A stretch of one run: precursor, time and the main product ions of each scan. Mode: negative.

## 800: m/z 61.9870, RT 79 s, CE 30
big peaks (> 33 %): 61.9870

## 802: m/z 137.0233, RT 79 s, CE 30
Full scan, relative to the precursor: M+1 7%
big peaks (> 33 %): 93.0333
mid-size peaks (8–33 %): 137.0233

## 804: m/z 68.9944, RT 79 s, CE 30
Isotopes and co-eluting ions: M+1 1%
big peaks (> 33 %): 68.9944

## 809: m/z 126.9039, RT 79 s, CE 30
big peaks (> 33 %): 126.9039
small peaks (≤ 8 %): 79.9561 80.9639

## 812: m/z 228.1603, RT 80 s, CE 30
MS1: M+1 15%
big peaks (> 33 %): 228.1603
mid-size peaks (8–33 %): 211.1336 167.1432
small peaks (≤ 8 %): 210.1494 126.9037 184.1700 126.9518 57.0388 57.0419

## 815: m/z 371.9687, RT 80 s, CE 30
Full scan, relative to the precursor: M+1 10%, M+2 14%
big peaks (> 33 %): 112.9844 68.9944
mid-size peaks (8–33 %): 80.9462
small peaks (≤ 8 %): 274.0710 105.9372

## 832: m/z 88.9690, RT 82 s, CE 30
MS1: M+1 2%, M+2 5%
big peaks (> 33 %): 88.9690 60.9740

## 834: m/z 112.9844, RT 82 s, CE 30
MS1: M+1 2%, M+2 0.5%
big peaks (> 33 %): 68.9944
small peaks (≤ 8 %): 112.9845

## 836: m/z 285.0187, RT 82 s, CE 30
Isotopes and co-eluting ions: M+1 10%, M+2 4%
big peaks (> 33 %): 96.9589 285.0188
mid-size peaks (8–33 %): 79.9561
small peaks (≤ 8 %): 95.9510 82.9529 153.9807 187.0512

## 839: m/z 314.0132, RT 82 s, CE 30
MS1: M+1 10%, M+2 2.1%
big peaks (> 33 %): 112.9844
mid-size peaks (8–33 %): 68.9944 117.0182 72.9918 173.0084
small peaks (≤ 8 %): 99.0076 200.0192 115.0027 142.9980

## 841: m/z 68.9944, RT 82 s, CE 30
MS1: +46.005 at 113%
big peaks (> 33 %): 68.9944

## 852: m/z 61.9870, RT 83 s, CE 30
big peaks (> 33 %): 61.9870

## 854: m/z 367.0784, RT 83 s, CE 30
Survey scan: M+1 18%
big peaks (> 33 %): 61.9870
small peaks (≤ 8 %): 175.0244 191.0325

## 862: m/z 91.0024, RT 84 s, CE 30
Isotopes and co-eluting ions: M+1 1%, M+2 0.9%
big peaks (> 33 %): 88.1124 55.5085

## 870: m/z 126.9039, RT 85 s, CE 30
big peaks (> 33 %): 126.9039

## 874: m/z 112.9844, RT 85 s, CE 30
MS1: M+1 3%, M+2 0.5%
big peaks (> 33 %): 68.9944
small peaks (≤ 8 %): 112.9844

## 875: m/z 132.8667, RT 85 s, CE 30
big peaks (> 33 %): 132.8668
small peaks (≤ 8 %): 115.0026 71.0125

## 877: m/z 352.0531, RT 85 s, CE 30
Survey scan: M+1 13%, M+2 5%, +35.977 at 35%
big peaks (> 33 %): 206.0310
mid-size peaks (8–33 %): 142.0322 72.9740 208.0469
small peaks (≤ 8 %): 234.0268 117.0183 175.0239 191.0078 59.0126 63.9610 144.0479 190.0355 70.9821 292.0326 71.0125 89.0231 178.0360 79.9560

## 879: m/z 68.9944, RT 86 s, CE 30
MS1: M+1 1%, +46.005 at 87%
big peaks (> 33 %): 68.9942
small peaks (≤ 8 %): 51.9302

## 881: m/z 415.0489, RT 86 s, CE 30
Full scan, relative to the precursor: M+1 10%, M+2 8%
big peaks (> 33 %): 206.0311 61.9870
mid-size peaks (8–33 %): 352.0531 208.0469 142.0324
small peaks (≤ 8 %): 175.0235 72.9741 234.0270 292.0333 190.0363 189.9518 71.9900

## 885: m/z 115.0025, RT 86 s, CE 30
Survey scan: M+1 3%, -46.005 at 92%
big peaks (> 33 %): 71.0127 115.0029
mid-size peaks (8–33 %): 100.1558 55.7030 52.1090 53.8094 60.2770

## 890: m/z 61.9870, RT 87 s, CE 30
big peaks (> 33 %): 61.9870

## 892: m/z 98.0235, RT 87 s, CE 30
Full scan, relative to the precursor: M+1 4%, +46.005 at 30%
big peaks (> 33 %): 98.0234
small peaks (≤ 8 %): 68.0132 57.1696 51.7657

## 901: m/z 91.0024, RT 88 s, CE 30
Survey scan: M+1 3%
big peaks (> 33 %): 65.4458 65.1790 52.8870 79.0959 69.1660 72.2986

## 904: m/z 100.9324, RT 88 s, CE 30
big peaks (> 33 %): 100.9324
small peaks (≤ 8 %): 73.0282 59.0125

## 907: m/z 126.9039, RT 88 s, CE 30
big peaks (> 33 %): 126.9039
small peaks (≤ 8 %): 80.9639 79.9559

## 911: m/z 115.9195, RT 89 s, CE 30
big peaks (> 33 %): 115.9193
mid-size peaks (8–33 %): 99.9246 62.4386

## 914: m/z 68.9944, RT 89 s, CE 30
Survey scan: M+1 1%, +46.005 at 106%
big peaks (> 33 %): 68.9944
small peaks (≤ 8 %): 54.8435

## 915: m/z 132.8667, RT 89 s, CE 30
big peaks (> 33 %): 132.8668
small peaks (≤ 8 %): 115.0025 71.0125

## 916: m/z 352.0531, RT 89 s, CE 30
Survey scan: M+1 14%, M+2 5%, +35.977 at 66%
big peaks (> 33 %): 206.0311
mid-size peaks (8–33 %): 142.0322 72.9740
small peaks (≤ 8 %): 208.0470 175.0237 234.0263 59.0124 117.0182 191.0078 76.9689 190.0368 70.9823 268.8898 78.9794 311.9683

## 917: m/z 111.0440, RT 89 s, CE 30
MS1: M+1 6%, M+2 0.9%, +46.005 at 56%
big peaks (> 33 %): 111.0439 83.0127
mid-size peaks (8–33 %): 55.0177 58.9303

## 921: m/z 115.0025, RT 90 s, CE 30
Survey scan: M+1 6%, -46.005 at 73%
big peaks (> 33 %): 71.0125
small peaks (≤ 8 %): 115.0027 59.0606

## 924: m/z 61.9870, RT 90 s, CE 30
big peaks (> 33 %): 61.9870

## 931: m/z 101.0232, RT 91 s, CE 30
big peaks (> 33 %): 73.0281 101.0235 57.0333 59.0125

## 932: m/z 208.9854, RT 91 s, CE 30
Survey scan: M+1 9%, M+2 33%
big peaks (> 33 %): 208.9871 114.8810 142.9980 129.0186

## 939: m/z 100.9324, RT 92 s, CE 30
big peaks (> 33 %): 100.9323
small peaks (≤ 8 %): 57.0331 73.0280 59.0123

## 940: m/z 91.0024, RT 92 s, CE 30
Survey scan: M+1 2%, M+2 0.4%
big peaks (> 33 %): 77.1416

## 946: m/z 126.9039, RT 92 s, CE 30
big peaks (> 33 %): 126.9040
small peaks (≤ 8 %): 80.9639 79.9560

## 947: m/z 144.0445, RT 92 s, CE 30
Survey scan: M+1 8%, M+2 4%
big peaks (> 33 %): 144.0445
small peaks (≤ 8 %): 144.0166

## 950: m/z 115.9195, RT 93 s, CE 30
big peaks (> 33 %): 115.9195
mid-size peaks (8–33 %): 89.0133 72.0158

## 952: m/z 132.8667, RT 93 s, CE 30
big peaks (> 33 %): 132.8668
small peaks (≤ 8 %): 115.0024 71.0124

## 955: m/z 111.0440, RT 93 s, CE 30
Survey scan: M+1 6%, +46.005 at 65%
big peaks (> 33 %): 83.0125 111.0444 67.0790 87.9412 103.1293

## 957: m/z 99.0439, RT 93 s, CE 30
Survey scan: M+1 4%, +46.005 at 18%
big peaks (> 33 %): 71.0125
mid-size peaks (8–33 %): 83.0216

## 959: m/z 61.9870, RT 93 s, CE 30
big peaks (> 33 %): 61.9870

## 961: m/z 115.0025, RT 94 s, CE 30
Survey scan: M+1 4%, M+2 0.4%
big peaks (> 33 %): 71.0125
mid-size peaks (8–33 %): 115.0024
small peaks (≤ 8 %): 68.6104 60.5975

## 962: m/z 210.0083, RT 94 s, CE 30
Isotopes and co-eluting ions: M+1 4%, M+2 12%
big peaks (> 33 %): 94.9523 63.9611 174.0669

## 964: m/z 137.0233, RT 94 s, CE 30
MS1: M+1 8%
big peaks (> 33 %): 93.0334
mid-size peaks (8–33 %): 137.0233

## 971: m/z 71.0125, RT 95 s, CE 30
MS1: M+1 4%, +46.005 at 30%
big peaks (> 33 %): 71.0126
small peaks (≤ 8 %): 53.0019 68.9968 65.3239

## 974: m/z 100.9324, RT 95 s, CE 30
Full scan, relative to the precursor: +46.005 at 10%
big peaks (> 33 %): 100.9323
small peaks (≤ 8 %): 73.0280 59.0124 50.9707

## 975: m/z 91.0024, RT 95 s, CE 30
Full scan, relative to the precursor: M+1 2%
big peaks (> 33 %): 63.9449 76.9039 79.1612

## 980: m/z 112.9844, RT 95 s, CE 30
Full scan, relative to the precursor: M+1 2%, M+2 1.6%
big peaks (> 33 %): 68.9945
small peaks (≤ 8 %): 112.9841 87.3615 84.2891

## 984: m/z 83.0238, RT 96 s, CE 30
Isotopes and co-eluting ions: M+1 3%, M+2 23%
big peaks (> 33 %): 83.0238
mid-size peaks (8–33 %): 66.9578

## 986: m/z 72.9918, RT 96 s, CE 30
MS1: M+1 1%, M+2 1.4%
big peaks (> 33 %): 72.9918
small peaks (≤ 8 %): 54.7601 65.9088

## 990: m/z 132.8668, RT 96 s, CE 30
big peaks (> 33 %): 132.8669
small peaks (≤ 8 %): 115.0030 71.0127 80.9081

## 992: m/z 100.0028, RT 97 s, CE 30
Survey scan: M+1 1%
big peaks (> 33 %): 72.9918
small peaks (≤ 8 %): 71.9907 57.9744 71.8912

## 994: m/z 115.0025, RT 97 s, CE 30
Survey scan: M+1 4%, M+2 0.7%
big peaks (> 33 %): 71.0126
mid-size peaks (8–33 %): 115.0029

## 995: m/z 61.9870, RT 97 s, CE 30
big peaks (> 33 %): 61.9870

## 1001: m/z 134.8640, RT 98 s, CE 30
big peaks (> 33 %): 134.8644
mid-size peaks (8–33 %): 134.8937

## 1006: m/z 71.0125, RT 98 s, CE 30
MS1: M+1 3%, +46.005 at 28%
big peaks (> 33 %): 71.0125
small peaks (≤ 8 %): 59.7534 62.4962

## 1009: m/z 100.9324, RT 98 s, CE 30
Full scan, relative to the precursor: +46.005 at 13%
big peaks (> 33 %): 100.9324
mid-size peaks (8–33 %): 73.0283
small peaks (≤ 8 %): 59.0126 74.9960 97.9790

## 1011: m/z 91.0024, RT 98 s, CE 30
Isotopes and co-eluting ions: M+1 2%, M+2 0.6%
big peaks (> 33 %): 70.6063 76.1116 58.1884 87.0726 68.3055

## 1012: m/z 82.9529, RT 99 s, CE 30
big peaks (> 33 %): 82.9529
small peaks (≤ 8 %): 66.9579

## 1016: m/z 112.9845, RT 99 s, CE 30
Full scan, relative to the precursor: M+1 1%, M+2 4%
big peaks (> 33 %): 68.9944
small peaks (≤ 8 %): 98.2859 89.1315 112.9850 55.8693 104.5446 65.3171 70.2077

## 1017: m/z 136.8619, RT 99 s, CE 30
big peaks (> 33 %): 136.8618
mid-size peaks (8–33 %): 93.0446
small peaks (≤ 8 %): 93.0342

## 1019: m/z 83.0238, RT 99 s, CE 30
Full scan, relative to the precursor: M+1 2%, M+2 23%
big peaks (> 33 %): 83.0238
mid-size peaks (8–33 %): 66.9579

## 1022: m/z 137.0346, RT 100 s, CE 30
big peaks (> 33 %): 93.0445
mid-size peaks (8–33 %): 137.0347

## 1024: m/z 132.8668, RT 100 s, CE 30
big peaks (> 33 %): 132.8668
small peaks (≤ 8 %): 132.8914

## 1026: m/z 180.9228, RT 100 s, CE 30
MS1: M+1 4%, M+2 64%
big peaks (> 33 %): 83.0238 180.9228
mid-size peaks (8–33 %): 112.9213
small peaks (≤ 8 %): 138.9118 166.0261 137.0232 66.0085

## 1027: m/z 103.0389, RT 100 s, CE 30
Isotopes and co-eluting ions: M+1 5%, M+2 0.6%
big peaks (> 33 %): 73.0282
mid-size peaks (8–33 %): 103.0388

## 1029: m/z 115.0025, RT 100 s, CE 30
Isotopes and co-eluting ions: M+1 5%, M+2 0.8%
big peaks (> 33 %): 71.0125
mid-size peaks (8–33 %): 115.0028

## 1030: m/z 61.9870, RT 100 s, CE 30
big peaks (> 33 %): 61.9870

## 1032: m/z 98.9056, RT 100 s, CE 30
big peaks (> 33 %): 98.9056
small peaks (≤ 8 %): 71.0124 60.9319

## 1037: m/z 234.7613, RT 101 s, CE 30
big peaks (> 33 %): 134.8644 136.8617 190.9438 234.7616
mid-size peaks (8–33 %): 132.8664 93.0444 137.0343
small peaks (≤ 8 %): 190.8417 191.7946

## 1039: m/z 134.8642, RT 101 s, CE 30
big peaks (> 33 %): 134.8643
small peaks (≤ 8 %): 134.8918 134.8326

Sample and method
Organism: Arabidopsis thaliana
MS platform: Thermo Q Exactive HF hybrid Orbitrap
Method: HILIC amide, negative mode
Material: plant tissue
Study: Arabidopsis Nit1 knockout metabolomics
